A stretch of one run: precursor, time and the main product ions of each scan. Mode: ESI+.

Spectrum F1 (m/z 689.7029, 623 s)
Ion m/z	Abundance
226.9501	0.029
329.1573	0.026
648.1108	0.078
648.4430	0.085
648.7756	0.052
663.4507	0.153
663.7867	0.096
664.1196	0.053
678.4444	0.033
678.6938	0.030
686.1976	0.030
686.5808	0.026
686.7922	0.040
687.1228	0.054
687.4615	0.044
687.5764	0.025
687.7949	0.027
689.7029	1.000

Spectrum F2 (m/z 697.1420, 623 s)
Ion m/z	Abundance
117.0914	0.006
226.9510	0.007
648.1048	0.024
648.4418	0.046
648.7761	0.028
649.1118	0.016
667.4350	0.007
667.6895	0.006
667.9362	0.007
677.4609	0.014
677.7941	0.014
678.4453	0.072
678.6963	0.102
678.9457	0.097
679.1978	0.048
679.4469	0.019
679.6965	0.006
697.1405	1.000

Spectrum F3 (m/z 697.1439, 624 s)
Ion m/z	Abundance
123.0422	0.007
197.0801	0.006
226.9512	0.007
648.1094	0.016
648.4454	0.026
648.7789	0.022
649.1105	0.010
667.4422	0.008
677.4588	0.005
677.7954	0.006
678.4465	0.056
678.6973	0.091
678.9490	0.071
679.2015	0.036
679.4512	0.017
697.1426	1.000

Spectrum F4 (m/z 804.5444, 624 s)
Ion m/z	Abundance
726.4920	0.006
755.8441	0.006
756.1801	0.005
770.5096	0.007
804.5436	1.000

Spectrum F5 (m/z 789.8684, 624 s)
Ion m/z	Abundance
123.0417	0.005
226.9507	0.005
711.8175	0.006
740.8361	0.009
741.1734	0.018
741.5052	0.009
741.8373	0.005
770.0106	0.008
770.1860	0.006
770.2515	0.013
770.5103	0.011
786.5529	0.007
789.8676	1.000

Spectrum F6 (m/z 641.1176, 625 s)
Ion m/z	Abundance
123.0424	0.419
313.1989	0.403
351.2265	0.439
380.2479	0.444
389.2523	0.830
409.2695	0.792
409.7708	0.390
438.2916	1.000
438.7916	0.502
447.2940	0.810
467.3100	0.849
496.3329	0.587
496.8332	0.378
505.3357	0.375
525.3517	0.350
554.3736	0.412
621.4194	0.354
638.4288	0.406

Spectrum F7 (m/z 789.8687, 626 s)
Ion m/z	Abundance
711.8178	0.005
740.8350	0.005
741.1726	0.011
770.0039	0.006
770.2560	0.007
770.5107	0.010
770.7559	0.006
786.0507	0.005
786.5508	0.007
789.8689	1.000

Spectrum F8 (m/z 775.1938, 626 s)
Ion m/z	Abundance
697.1427	0.005
711.8162	0.007
726.1647	0.019
726.4958	0.024
726.8316	0.014
727.1656	0.005
755.5113	0.011
755.8427	0.006
756.1768	0.006
759.0032	0.007
759.2487	0.014
759.5008	0.014
759.7545	0.009
759.9985	0.006
775.1935	1.000

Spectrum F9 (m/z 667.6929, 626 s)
Ion m/z	Abundance
123.0417	0.028
137.0572	0.014
195.1006	0.015
226.9518	0.025
237.1108	0.014
648.1119	0.488
648.4454	0.406
648.7800	0.265
649.1135	0.076
649.4507	0.030
656.4346	0.022
663.7859	0.014
664.1284	0.033
664.1923	0.020
664.4513	0.034
664.6854	0.015
665.4556	0.015
667.6919	1.000

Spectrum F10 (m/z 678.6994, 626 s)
Ion m/z	Abundance
123.0433	0.024
137.0606	0.013
181.0839	0.019
195.1031	0.017
200.9533	0.050
237.1098	0.012
295.1533	0.012
329.1530	0.012
447.2974	0.014
645.4371	0.018
645.6833	0.019
645.9288	0.016
667.4380	0.035
667.6929	0.028
675.1883	0.020
675.4399	0.024
676.5072	0.011
678.6984	1.000

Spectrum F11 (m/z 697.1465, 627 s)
Ion m/z	Abundance
648.4526	0.006
648.7824	0.006
678.4509	0.020
678.7022	0.031
678.9534	0.026
679.2040	0.014
679.4507	0.006
697.1464	1.000

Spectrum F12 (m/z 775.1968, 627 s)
Ion m/z	Abundance
726.1577	0.007
726.4937	0.010
758.9993	0.005
759.2537	0.010
759.5049	0.009
759.7558	0.006
775.1962	1.000

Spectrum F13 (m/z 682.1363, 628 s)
Ion m/z	Abundance
123.0427	0.012
645.6827	0.013
645.9341	0.012
662.7908	0.010
667.4435	0.081
667.6957	0.118
667.9453	0.086
668.1970	0.045
668.4454	0.012
678.4506	0.065
678.7012	0.249
678.9522	0.251
679.2023	0.178
679.4536	0.088
679.7070	0.030
679.9490	0.012
680.4694	0.010
682.1357	1.000

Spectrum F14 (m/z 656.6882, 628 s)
Ion m/z	Abundance
123.0432	0.029
137.0594	0.010
179.0691	0.012
181.0847	0.022
197.0805	0.014
209.0796	0.010
223.0963	0.011
226.9543	0.010
237.1111	0.018
293.1408	0.010
313.1684	0.011
329.1591	0.012
447.2911	0.010
645.4280	0.022
645.6799	0.012
653.1788	0.027
653.4369	0.019
656.6880	1.000

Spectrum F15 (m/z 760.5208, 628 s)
Ion m/z	Abundance
711.4875	0.012
711.8222	0.016
712.1588	0.014
712.4928	0.009
740.8365	0.006
741.1705	0.006
747.9990	0.007
748.2452	0.011
748.4927	0.008
748.7516	0.006
759.0008	0.030
760.5202	1.000

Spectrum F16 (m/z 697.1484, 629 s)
Ion m/z	Abundance
678.4547	0.017
678.7024	0.029
678.9554	0.016
679.2074	0.008
697.1483	1.000

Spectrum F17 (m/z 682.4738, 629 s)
Ion m/z	Abundance
123.0434	0.007
645.4377	0.009
645.6832	0.011
645.9388	0.008
667.4482	0.034
667.6971	0.050
667.9465	0.041
668.1981	0.021
668.4496	0.009
678.7019	0.023
678.9537	0.078
679.2054	0.049
679.4595	0.033
679.7076	0.013
679.9543	0.005
680.4653	0.007
682.4731	1.000

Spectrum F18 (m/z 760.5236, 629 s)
Ion m/z	Abundance
711.8235	0.007
712.1641	0.006
726.2314	0.006
726.4850	0.006
748.2452	0.007
748.4993	0.005
759.0029	0.019
760.5233	1.000

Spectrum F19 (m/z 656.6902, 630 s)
Ion m/z	Abundance
123.0427	0.026
137.0578	0.016
181.0840	0.024
193.0852	0.010
197.0782	0.011
209.0826	0.012
221.1168	0.013
226.9534	0.010
255.1230	0.015
329.1602	0.011
365.1980	0.010
438.2890	0.011
645.4357	0.028
645.6859	0.010
653.1819	0.012
653.4255	0.012
653.6876	0.010
656.6901	1.000

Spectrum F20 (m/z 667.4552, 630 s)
Ion m/z	Abundance
123.0437	0.010
226.9534	0.009
237.1119	0.006
634.4243	0.006
634.6771	0.010
648.1170	0.044
648.4477	0.028
648.7826	0.015
649.1149	0.009
664.1954	0.006
667.4598	1.000

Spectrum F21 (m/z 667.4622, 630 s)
Ion m/z	Abundance
123.0437	0.007
158.9648	0.007
209.0814	0.005
226.9548	0.006
237.1145	0.007
634.6855	0.009
634.9285	0.006
648.1180	0.020
648.4510	0.016
648.7847	0.011
649.1143	0.006
667.4623	1.000

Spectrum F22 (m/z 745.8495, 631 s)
Ion m/z	Abundance
200.9562	0.005
696.8134	0.005
697.1499	0.018
697.4849	0.015
697.8247	0.006
725.9833	0.016
726.1656	0.006
726.2355	0.032
726.4885	0.031
726.7365	0.014
726.9916	0.006
745.8492	1.000

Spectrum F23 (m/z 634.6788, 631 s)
Ion m/z	Abundance
123.0432	0.035
158.9677	0.015
181.0856	0.020
193.0867	0.013
195.1051	0.017
197.0821	0.011
209.0806	0.017
226.9554	0.050
235.1331	0.012
237.1110	0.013
255.1233	0.015
329.1638	0.037
631.1677	0.013
631.4222	0.018
631.5628	0.016
631.6802	0.010
632.4439	0.010
634.6782	1.000

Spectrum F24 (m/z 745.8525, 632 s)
Ion m/z	Abundance
697.1544	0.007
697.4908	0.005
715.2329	0.007
725.9907	0.014
726.2389	0.025
726.4899	0.023
726.7400	0.013
726.9934	0.008
745.8521	1.000

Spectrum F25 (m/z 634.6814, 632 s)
Ion m/z	Abundance
123.0432	0.037
158.9663	0.020
181.0878	0.018
195.1064	0.014
197.0820	0.016
209.0804	0.013
226.9546	0.048
237.1144	0.015
255.1251	0.026
267.1276	0.012
295.1610	0.013
311.1551	0.015
329.1635	0.039
623.4242	0.017
623.6803	0.012
631.1816	0.013
631.5680	0.018
634.6804	1.000

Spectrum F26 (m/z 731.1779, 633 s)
Ion m/z	Abundance
123.0432	0.009
682.1420	0.016
682.4765	0.026
682.8110	0.023
683.1518	0.007
683.4764	0.006
711.4875	0.010
711.8262	0.008
714.9802	0.039
715.2321	0.055
715.4836	0.050
715.7323	0.030
715.9852	0.013
716.2408	0.007
727.5105	0.007
728.5035	0.009
729.6280	0.007
731.1766	1.000

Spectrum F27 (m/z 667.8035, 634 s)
Ion m/z	Abundance
666.7950	0.021
667.1311	0.028
667.4686	0.955
667.7039	0.037
667.8032	1.000
667.9545	0.030
668.1381	0.661

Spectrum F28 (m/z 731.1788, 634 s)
Ion m/z	Abundance
682.1445	0.006
682.4786	0.013
682.8110	0.011
693.4697	0.007
714.9821	0.023
715.2330	0.033
715.4858	0.030
715.7350	0.016
715.9902	0.006
731.1786	1.000

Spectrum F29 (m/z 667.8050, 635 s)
Ion m/z	Abundance
666.8007	0.011
667.1331	0.011
667.4697	0.903
667.7035	0.018
667.8046	1.000
667.9537	0.015
668.1389	0.642

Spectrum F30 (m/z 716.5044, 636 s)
Ion m/z	Abundance
123.0441	0.007
667.4689	0.018
667.8041	0.042
668.1391	0.035
668.4713	0.016
668.8071	0.005
681.9637	0.009
682.2176	0.014
682.4663	0.009
697.1525	0.006
703.9796	0.029
704.2283	0.025
704.4766	0.021
704.7288	0.013
704.9796	0.007
714.9853	0.083
716.5037	1.000

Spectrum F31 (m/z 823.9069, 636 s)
Ion m/z	Abundance
123.0444	0.005
731.1795	0.006
745.5169	0.007
745.8540	0.007
746.5197	0.005
774.8816	0.007
775.2095	0.011
775.5416	0.007
779.5463	0.006
779.8792	0.008
804.5558	0.006
808.9053	0.006
822.2494	0.016
823.9062	1.000

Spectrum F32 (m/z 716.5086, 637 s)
Ion m/z	Abundance
667.4789	0.014
667.8103	0.024
668.1448	0.023
668.4778	0.010
681.9686	0.008
682.2195	0.012
682.4728	0.009
703.9854	0.017
704.2329	0.019
704.4864	0.016
704.7384	0.008
714.9893	0.058
716.5090	1.000

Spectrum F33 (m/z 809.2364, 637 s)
Ion m/z	Abundance
731.1813	0.006
745.5261	0.006
760.2054	0.008
760.5358	0.015
760.8716	0.015
761.2081	0.008
789.5499	0.006
789.8869	0.006
806.8020	0.006
807.0485	0.009
809.2360	1.000

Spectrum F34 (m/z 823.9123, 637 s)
Ion m/z	Abundance
745.8640	0.006
779.5481	0.010
779.8844	0.015
780.2195	0.012
780.5557	0.007
822.2601	0.014
823.9118	1.000

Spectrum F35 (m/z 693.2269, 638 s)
Ion m/z	Abundance
226.9572	0.021
329.1662	0.024
667.4749	0.993
667.8091	1.000
668.1430	0.764
668.4771	0.317
668.8100	0.107
669.1450	0.028
681.9718	0.039
691.4792	0.035
693.2268	0.875

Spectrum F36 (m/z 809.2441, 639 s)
Ion m/z	Abundance
730.8600	0.006
731.1922	0.005
760.2087	0.006
760.5445	0.006
773.7767	0.006
807.0574	0.005
809.2435	1.000

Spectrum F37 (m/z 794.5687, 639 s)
Ion m/z	Abundance
716.5197	0.007
731.1942	0.006
745.5328	0.010
745.8652	0.023
746.1993	0.011
746.5391	0.005
774.0362	0.009
774.2878	0.009
774.8912	0.006
794.5676	1.000

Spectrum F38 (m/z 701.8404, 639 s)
Ion m/z	Abundance
123.0463	0.009
226.9601	0.023
329.1699	0.009
670.9682	0.020
671.2188	0.019
671.4711	0.020
671.7214	0.010
681.9755	0.097
682.1565	0.018
682.2266	0.136
682.4780	0.120
682.7277	0.073
682.8247	0.013
682.9788	0.037
683.2243	0.010
699.5008	0.011
699.6211	0.013
701.8392	1.000

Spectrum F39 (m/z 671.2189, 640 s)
Ion m/z	Abundance
667.4807	0.192
667.8148	1.000
668.1495	0.853
668.4833	0.385
668.8185	0.139
669.1532	0.050
671.2188	0.215

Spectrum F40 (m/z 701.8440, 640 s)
Ion m/z	Abundance
123.0476	0.009
137.0635	0.009
226.9620	0.013
670.9775	0.008
671.2202	0.017
671.4734	0.007
671.7263	0.009
681.9794	0.059
682.1667	0.008
682.2303	0.082
682.4814	0.078
682.7303	0.038
682.9831	0.024
683.2311	0.006
699.6306	0.009
699.6529	0.010
700.2415	0.006
701.8435	1.000

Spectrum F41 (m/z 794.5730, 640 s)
Ion m/z	Abundance
745.8729	0.006
774.0430	0.005
794.5723	1.000

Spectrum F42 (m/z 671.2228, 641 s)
Ion m/z	Abundance
667.4842	0.205
667.8188	1.000
668.1532	0.874
668.4874	0.394
668.8224	0.152
669.1551	0.048
671.2234	0.393

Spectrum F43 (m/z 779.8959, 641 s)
Ion m/z	Abundance
730.8604	0.011
731.1968	0.020
731.5280	0.009
731.8628	0.006
762.5329	0.009
762.7860	0.013
763.0360	0.011
763.2842	0.008
763.5338	0.005
779.8956	1.000

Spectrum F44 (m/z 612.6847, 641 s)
Ion m/z	Abundance
123.0469	0.090
137.0628	0.053
181.0907	0.074
195.1084	0.028
197.0878	0.044
200.9620	0.028
209.0894	0.028
211.1044	0.028
223.1052	0.045
237.1222	0.061
251.1373	0.037
253.1164	0.033
255.1319	0.034
293.1492	0.047
295.1612	0.030
325.1739	0.037
367.1897	0.030
612.6837	1.000

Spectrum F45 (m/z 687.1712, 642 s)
Ion m/z	Abundance
123.0472	0.015
137.0641	0.008
329.1741	0.009
667.4861	0.073
667.8210	0.065
668.1572	0.035
668.4917	0.019
668.8253	0.008
670.9758	0.078
671.2251	0.114
671.4765	0.093
671.7268	0.045
671.9816	0.023
672.2301	0.009
685.3985	0.008
685.4741	0.023
685.6019	0.013
687.1697	1.000

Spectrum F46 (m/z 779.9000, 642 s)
Ion m/z	Abundance
731.1983	0.007
731.5367	0.007
762.5368	0.008
762.7875	0.007
763.0389	0.010
763.2898	0.005
763.5400	0.005
779.8995	1.000

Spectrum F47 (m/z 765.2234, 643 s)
Ion m/z	Abundance
716.1870	0.019
716.5240	0.031
716.8539	0.021
717.1903	0.013
717.5258	0.006
729.7664	0.008
745.5401	0.010
745.8742	0.009
751.5284	0.010
751.7764	0.012
752.0323	0.009
752.2818	0.007
762.5365	0.030
762.7864	0.057
763.0391	0.062
763.2886	0.027
763.5370	0.018
765.2230	1.000

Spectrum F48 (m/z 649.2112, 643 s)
Ion m/z	Abundance
123.0476	0.023
137.0638	0.018
181.0935	0.014
195.1087	0.013
197.0892	0.026
235.1440	0.013
255.1355	0.014
329.1739	0.024
341.1686	0.011
612.6890	0.013
634.4515	0.014
634.9504	0.014
645.7078	0.049
645.9604	0.030
646.2090	0.027
647.3983	0.012
647.4773	0.024
649.2115	1.000

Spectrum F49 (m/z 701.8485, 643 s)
Ion m/z	Abundance
226.9637	0.009
671.2264	0.008
681.9820	0.018
682.2337	0.026
682.4855	0.023
682.7382	0.012
682.9882	0.006
701.8482	1.000

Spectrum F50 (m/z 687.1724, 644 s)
Ion m/z	Abundance
667.4867	0.008
667.8238	0.010
668.1530	0.005
670.9764	0.031
671.2269	0.043
671.4780	0.030
671.7257	0.016
685.4714	0.013
687.1714	1.000

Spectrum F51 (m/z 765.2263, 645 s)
Ion m/z	Abundance
716.1924	0.006
716.5276	0.010
716.8561	0.008
729.7659	0.006
751.5325	0.008
751.7775	0.006
752.0340	0.008
762.5371	0.018
762.7894	0.022
763.0394	0.022
763.2925	0.011
763.5396	0.007
765.2252	1.000

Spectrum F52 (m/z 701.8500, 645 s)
Ion m/z	Abundance
226.9639	0.006
681.9854	0.013
682.2363	0.016
682.4883	0.021
682.7368	0.009
682.9867	0.005
701.8500	1.000

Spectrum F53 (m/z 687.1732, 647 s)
Ion m/z	Abundance
670.9767	0.010
671.2288	0.012
671.4767	0.010
685.4857	0.011
687.1727	1.000

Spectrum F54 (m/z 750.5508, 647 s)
Ion m/z	Abundance
686.8417	0.005
701.5145	0.010
701.8496	0.017
702.1849	0.017
702.5202	0.005
718.7587	0.009
719.0128	0.009
729.7689	0.009
730.0179	0.017
730.2670	0.012
730.5215	0.008
750.5497	1.000

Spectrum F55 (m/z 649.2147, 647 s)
Ion m/z	Abundance
123.0482	0.044
137.0637	0.017
179.0764	0.010
181.0941	0.015
193.0965	0.012
197.0887	0.027
209.0896	0.011
226.9606	0.009
237.1236	0.011
239.1047	0.009
255.1310	0.012
329.1754	0.023
637.9565	0.012
638.2123	0.017
646.5757	0.011
647.4138	0.009
647.4859	0.020
649.2139	1.000

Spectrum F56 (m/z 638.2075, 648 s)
Ion m/z	Abundance
123.0470	0.030
137.0641	0.014
158.9729	0.014
179.0760	0.014
181.0932	0.016
197.0902	0.016
200.9627	0.009
209.0898	0.014
223.1063	0.010
226.9635	0.025
235.1394	0.009
237.1208	0.011
251.1388	0.010
255.1344	0.018
295.1665	0.014
329.1736	0.018
635.4227	0.012
638.2058	1.000

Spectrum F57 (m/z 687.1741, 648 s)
Ion m/z	Abundance
670.9805	0.005
671.2286	0.009
671.4792	0.005
685.4860	0.018
687.1733	1.000

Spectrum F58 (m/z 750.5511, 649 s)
Ion m/z	Abundance
701.8481	0.007
702.1853	0.006
718.7625	0.006
719.0081	0.006
729.7693	0.005
730.0240	0.006
730.2700	0.007
750.5506	1.000

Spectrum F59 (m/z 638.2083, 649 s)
Ion m/z	Abundance
123.0492	0.019
137.0655	0.018
158.9725	0.024
193.0955	0.014
197.0890	0.012
209.0898	0.015
211.1053	0.011
226.9624	0.039
237.1211	0.016
255.1322	0.016
293.1523	0.014
295.1688	0.013
309.1485	0.011
311.1635	0.014
329.1761	0.018
627.1935	0.012
635.4446	0.012
638.2076	1.000

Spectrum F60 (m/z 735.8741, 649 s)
Ion m/z	Abundance
226.9625	0.006
686.8367	0.033
687.1740	0.045
687.5079	0.034
687.8425	0.018
688.1739	0.008
716.1976	0.005
716.5232	0.006
718.5096	0.027
718.7634	0.040
719.0125	0.033
719.2604	0.019
719.5132	0.012
735.8743	1.000

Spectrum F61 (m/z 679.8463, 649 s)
Ion m/z	Abundance
117.0972	0.328
313.2153	0.338
380.2667	0.749
389.2716	0.556
409.2896	1.000
409.7903	0.378
438.3112	0.962
438.8145	0.429
447.3196	0.641
467.3348	0.843
467.8356	0.405
496.3576	0.688
525.3783	0.466
525.8796	0.323
659.9706	0.680
660.2189	0.923
660.4705	0.833
660.7214	0.523

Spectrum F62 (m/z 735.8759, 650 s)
Ion m/z	Abundance
686.8409	0.029
687.1780	0.038
687.5089	0.027
687.8442	0.014
688.1751	0.006
696.7498	0.006
718.5118	0.019
718.7617	0.030
719.0137	0.023
719.2639	0.013
719.5176	0.010
735.8765	1.000

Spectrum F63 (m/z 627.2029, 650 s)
Ion m/z	Abundance
123.0491	0.049
137.0650	0.026
181.0939	0.028
195.1107	0.030
197.0905	0.027
211.1056	0.017
223.1048	0.018
226.9637	0.018
237.1234	0.024
253.1190	0.016
271.1312	0.016
279.1352	0.020
295.1710	0.018
313.1782	0.021
329.1750	0.016
624.0754	0.023
625.3450	0.028
627.2009	1.000

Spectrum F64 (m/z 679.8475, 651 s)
Ion m/z	Abundance
117.0981	0.374
313.2163	0.401
351.2451	0.366
380.2676	0.770
389.2742	0.469
409.2904	0.816
438.3145	0.772
438.8161	0.424
447.3184	0.648
467.3355	1.000
467.8360	0.516
496.3559	0.734
525.3823	0.572
525.8829	0.353
659.9728	0.536
660.2233	0.797
660.4733	0.819
660.7241	0.446

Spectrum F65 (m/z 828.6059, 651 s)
Ion m/z	Abundance
750.5511	0.013
779.5748	0.006
779.9052	0.013
780.2382	0.008
780.5680	0.005
784.5817	0.006
810.5721	0.007
828.6064	1.000

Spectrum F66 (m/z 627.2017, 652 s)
Ion m/z	Abundance
123.0489	0.053
137.0650	0.035
158.9728	0.020
181.0945	0.036
193.0934	0.027
197.0892	0.034
209.0877	0.015
223.1070	0.016
237.1211	0.026
255.1369	0.030
269.1518	0.016
323.1678	0.015
325.1820	0.015
329.1740	0.019
624.0723	0.018
625.3494	0.020
625.4255	0.022
627.2005	1.000

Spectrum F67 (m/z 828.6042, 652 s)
Ion m/z	Abundance
123.0473	0.007
226.9639	0.006
735.5455	0.005
750.2180	0.007
750.5479	0.007
750.8835	0.007
779.8995	0.007
780.2405	0.006
784.2411	0.008
784.5739	0.008
784.9107	0.006
813.5895	0.005
825.6111	0.005
828.6050	1.000

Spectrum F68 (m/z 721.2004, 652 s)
Ion m/z	Abundance
685.4913	0.027
685.7411	0.022
685.9899	0.022
686.2442	0.010
701.5142	0.025
701.8511	0.027
702.1833	0.018
707.5054	0.043
707.7561	0.068
708.0046	0.043
708.2576	0.023
708.5103	0.010
718.5114	0.121
718.7629	0.197
719.0131	0.168
719.2653	0.104
719.5134	0.049
721.1986	1.000

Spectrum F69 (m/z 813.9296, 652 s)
Ion m/z	Abundance
735.5411	0.005
735.8748	0.009
736.2111	0.006
750.2185	0.005
750.5551	0.005
764.8936	0.009
765.2269	0.018
765.5598	0.012
777.3002	0.008
794.5817	0.006
799.5663	0.005
810.5833	0.012
813.9285	1.000

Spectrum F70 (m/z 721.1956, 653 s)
Ion m/z	Abundance
123.0479	0.008
685.4856	0.017
685.7365	0.025
685.9905	0.015
686.2335	0.014
701.5107	0.012
701.8469	0.007
707.5022	0.019
707.7511	0.028
708.0015	0.027
708.2509	0.012
708.5035	0.009
718.5086	0.064
718.7592	0.107
719.0101	0.087
719.2613	0.052
719.5123	0.027
721.1957	1.000

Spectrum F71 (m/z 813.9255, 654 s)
Ion m/z	Abundance
735.8727	0.007
764.8932	0.009
765.2177	0.008
777.2963	0.008
799.5660	0.006
810.8187	0.005
813.9252	1.000

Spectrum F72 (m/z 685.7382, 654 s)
Ion m/z	Abundance
123.0474	0.028
181.0939	0.015
195.1099	0.018
209.0898	0.014
255.1307	0.015
282.2934	0.027
300.3051	0.016
329.1718	0.021
648.9598	0.016
666.6748	0.039
671.2262	0.030
674.4815	0.015
682.2348	0.032
682.4832	0.037
682.7404	0.015
683.3815	0.014
683.5829	0.015
685.7376	1.000

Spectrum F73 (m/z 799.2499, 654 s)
Ion m/z	Abundance
123.0474	0.005
735.5452	0.005
735.8732	0.006
750.2156	0.018
750.5475	0.026
750.8801	0.018
751.2123	0.012
766.2923	0.006
779.5622	0.005
779.9053	0.006
795.5873	0.006
796.5904	0.006
799.2490	1.000

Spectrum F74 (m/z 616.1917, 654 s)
Ion m/z	Abundance
123.0487	0.083
137.0646	0.036
179.0759	0.029
181.0916	0.062
195.1097	0.043
197.0865	0.025
209.0892	0.042
211.1072	0.027
237.1209	0.035
239.1013	0.025
255.1363	0.040
313.1784	0.038
329.1731	0.055
613.3580	0.024
613.4464	0.025
613.5864	0.104
614.5901	0.043
616.1900	1.000

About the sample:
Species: Mus musculus
MS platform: maXis
Preparation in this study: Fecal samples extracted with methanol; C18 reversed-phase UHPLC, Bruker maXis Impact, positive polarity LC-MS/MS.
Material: feces
Extract: methanol
Method: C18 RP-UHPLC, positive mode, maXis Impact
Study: SEED Mouse Fecal
Accession: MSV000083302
